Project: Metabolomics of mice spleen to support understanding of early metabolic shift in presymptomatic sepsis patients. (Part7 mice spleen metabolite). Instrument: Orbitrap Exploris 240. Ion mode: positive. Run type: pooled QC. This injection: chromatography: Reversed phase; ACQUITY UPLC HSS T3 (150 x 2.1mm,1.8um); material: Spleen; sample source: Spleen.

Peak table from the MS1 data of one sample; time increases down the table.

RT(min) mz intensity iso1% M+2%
5.25 365.218 1.1e6 - -
5.25 456.220 9.3e5 - -
5.25 375.260 8.9e5 - -
5.25 451.229 5.5e5 - -
5.25 354.214 5.3e5 - -
5.25 385.238 5.3e5 33 -
5.25 429.188 5.0e5 31 -
5.25 372.671 4.6e5 47 -
5.25 629.325 4.6e5 - -
5.25 239.648 4.2e5 - -
5.25 317.182 3.7e5 - -
5.27 335.151 2.6e6 29 -
5.27 290.086 2.5e6 10 -
5.27 535.201 2.0e6 - -
5.27 324.192 1.8e6 18 -
5.27 283.129 1.7e6 - -
5.27 669.295 9.7e5 39 -
5.27 407.250 8.2e5 - -
5.27 395.229 7.1e5 - -
5.27 306.060 7.0e5 - -
5.27 345.213 6.5e5 - -
5.27 153.054 5.9e5 - -
5.27 153.041 5.0e5 - -
5.27 430.314 4.5e5 - -
5.27 135.030 3.9e5 - -
5.27 368.029 3.4e5 - -
5.27 359.193 3.2e5 - -
5.27 727.861 2.8e5 - -
5.28 120.066 1.8e6 - -
5.28 260.161 1.5e6 - -
5.28 241.116 1.2e6 12 -
5.28 288.155 8.8e5 - -
5.28 447.270 8.3e5 45 -
5.28 201.123 7.4e5 - -
5.28 171.113 4.8e5 - -
5.28 215.660 4.5e5 - -
5.28 357.213 3.3e5 - -
5.28 282.142 3.0e5 - -
5.28 710.023 2.8e5 - -
5.28 709.824 2.8e5 - -
5.28 488.259 2.8e5 - -
5.29 364.743 2.1e6 38 -
5.29 260.197 1.8e6 - -
5.29 359.240 8.7e5 18 -
5.29 327.190 5.6e5 - -
5.29 482.708 5.0e5 - -
5.29 237.090 3.3e5 - -
5.29 279.690 3.1e5 - -
5.29 571.320 3.1e5 - -
5.29 348.177 2.8e5 - -
5.30 373.701 2.8e6 51 -
5.30 333.192 1.2e6 - -
5.30 120.081 2.9e5 - -
5.31 346.197 1.0e6 - -
5.31 235.111 8.8e5 - -
5.31 229.663 8.2e5 - -
5.31 661.316 8.1e5 - -
5.31 387.272 5.9e5 - -
5.31 414.271 5.8e5 - -
5.31 746.395 4.3e5 - -
5.31 73.084 3.7e5 - -
5.31 469.965 3.4e5 84 -
5.32 239.137 2.6e6 - -
5.32 320.175 2.2e6 - -
5.32 551.323 2.0e6 45 -
5.32 455.284 1.2e6 - -
5.32 367.884 7.0e5 - -
5.32 560.285 6.2e5 49 -
5.32 361.245 5.1e5 - -
5.32 218.152 5.0e5 - -
5.32 317.080 4.5e5 - -
5.32 199.144 4.1e5 - -
5.32 488.284 3.8e5 - -
5.32 483.286 3.5e5 57 -
5.32 367.150 3.0e5 - -
5.32 255.111 3.0e5 - -
5.32 402.246 2.8e5 - -
5.33 724.030 1.2e6 - -
5.33 724.231 1.0e6 - -
5.33 375.239 8.1e5 - -
5.33 192.138 7.0e5 19 -
5.33 723.629 6.7e5 40 -
5.33 724.431 5.6e5 - -
5.33 749.633 4.9e5 - -
5.33 603.526 4.5e5 - -
5.33 749.834 4.4e5 - -
5.33 302.196 4.1e5 - -
5.33 904.535 3.5e5 70 -
5.34 359.229 2.1e6 - -
5.34 375.188 1.6e6 17 -
5.34 116.071 1.4e6 - -
5.34 388.255 1.4e6 - -
5.34 723.829 1.3e6 - -
5.34 153.041 9.4e5 - -
5.34 539.326 7.2e5 123 -
5.34 749.433 6.2e5 - -
5.34 285.083 6.0e5 - -
5.34 430.278 6.0e5 - -
5.34 518.265 5.8e5 - -
5.34 274.140 5.6e5 - -
5.34 543.999 5.5e5 85 -
5.34 397.220 5.4e5 - -
5.34 347.192 5.3e5 - -
5.34 462.785 4.6e5 - -
5.34 713.820 4.4e5 - -
5.34 193.132 4.3e5 - -
5.34 603.358 4.0e5 - -
5.34 307.065 3.9e5 - -
5.34 588.312 3.8e5 - -
5.34 389.203 3.8e5 - -
5.34 904.785 3.2e5 - -
5.34 417.198 3.2e5 - -
5.34 713.620 2.9e5 - -
5.36 201.123 2.8e6 - -
5.36 776.461 2.0e6 65 -
5.36 363.753 1.1e6 51 -
5.36 292.169 1.1e6 - -
5.36 297.108 9.8e5 - -
5.36 350.219 8.6e5 24 -
5.36 235.658 7.5e5 - -
5.36 389.251 7.3e5 - -
5.36 311.124 7.2e5 - -
5.36 391.182 7.1e5 - -
5.36 373.256 7.1e5 - -
5.36 293.113 6.8e5 - -
5.36 130.086 5.6e5 - -
5.36 470.309 5.4e5 - -
5.36 501.267 5.0e5 - -
5.36 385.256 3.9e5 - -
5.36 446.016 3.6e5 - -
5.36 452.740 3.4e5 - -
5.36 403.253 3.4e5 - -
5.36 391.236 3.1e5 - -
5.36 535.949 2.9e5 89 -
5.36 594.851 2.9e5 107 -
5.37 267.643 2.9e6 27 -
5.37 534.278 2.1e6 - -
5.37 316.127 1.5e6 - -
5.37 279.134 1.5e6 - -
5.37 572.324 8.5e5 77 -
5.37 294.689 7.7e5 - -
5.37 373.281 6.6e5 - -
5.37 291.119 5.6e5 - -
5.37 594.685 5.6e5 145 -
5.37 377.714 3.9e5 39 -
5.37 429.746 3.8e5 - -
5.37 588.372 3.2e5 - -
5.38 520.772 2.8e6 55 -
5.38 499.239 1.7e6 27 -
5.38 531.176 7.4e5 - -
5.38 290.171 6.8e5 - -
5.38 266.092 6.1e5 - -
5.38 275.125 5.0e5 - -
5.38 276.180 4.5e5 - -
5.38 389.237 3.2e5 - -
5.38 285.091 2.9e5 - -
5.38 90.055 2.8e5 - -
5.39 442.277 9.2e5 19 -
5.39 565.761 8.2e5 54 -
5.39 584.801 7.0e5 55 -
5.39 734.230 3.5e5 - -
5.39 271.182 3.2e5 - -
5.39 402.271 2.9e5 - -
5.39 377.510 2.7e5 - -
5.40 366.214 9.7e5 - -
5.40 517.262 9.0e5 - -
5.40 524.767 5.8e5 - -
5.40 459.256 5.2e5 - -
5.40 733.829 4.1e5 - -
5.40 348.177 4.0e5 - -
5.40 734.030 3.8e5 - -
5.41 411.224 2.1e6 44 -
5.41 359.265 1.5e6 - -
5.41 490.786 1.3e6 59 -
5.41 455.262 6.2e5 44 -
5.41 375.235 5.3e5 - -
5.41 683.876 5.1e5 75 -
5.41 359.241 4.0e5 - -
5.41 456.587 3.1e5 - -
5.42 278.117 1.5e6 - -
5.42 485.359 1.2e6 - -
5.42 336.711 4.5e5 - -
5.43 282.142 2.0e6 - -
5.43 345.250 1.4e6 16 -
5.43 161.092 5.5e5 - -
5.43 343.198 4.6e5 - -
5.43 144.065 4.3e5 - -
5.43 407.229 3.1e5 - -
5.44 546.987 1.2e6 78 -
5.44 225.087 9.0e5 - -
5.44 820.482 8.9e5 - -
5.44 298.115 8.2e5 - -
5.44 706.623 7.8e5 - -
5.44 706.423 7.3e5 - -
5.44 583.284 7.2e5 - -
5.44 656.387 6.8e5 - -
5.44 393.250 6.1e5 22 -
5.44 656.587 5.9e5 - -
5.44 337.080 5.7e5 - -
5.44 706.824 5.0e5 - -
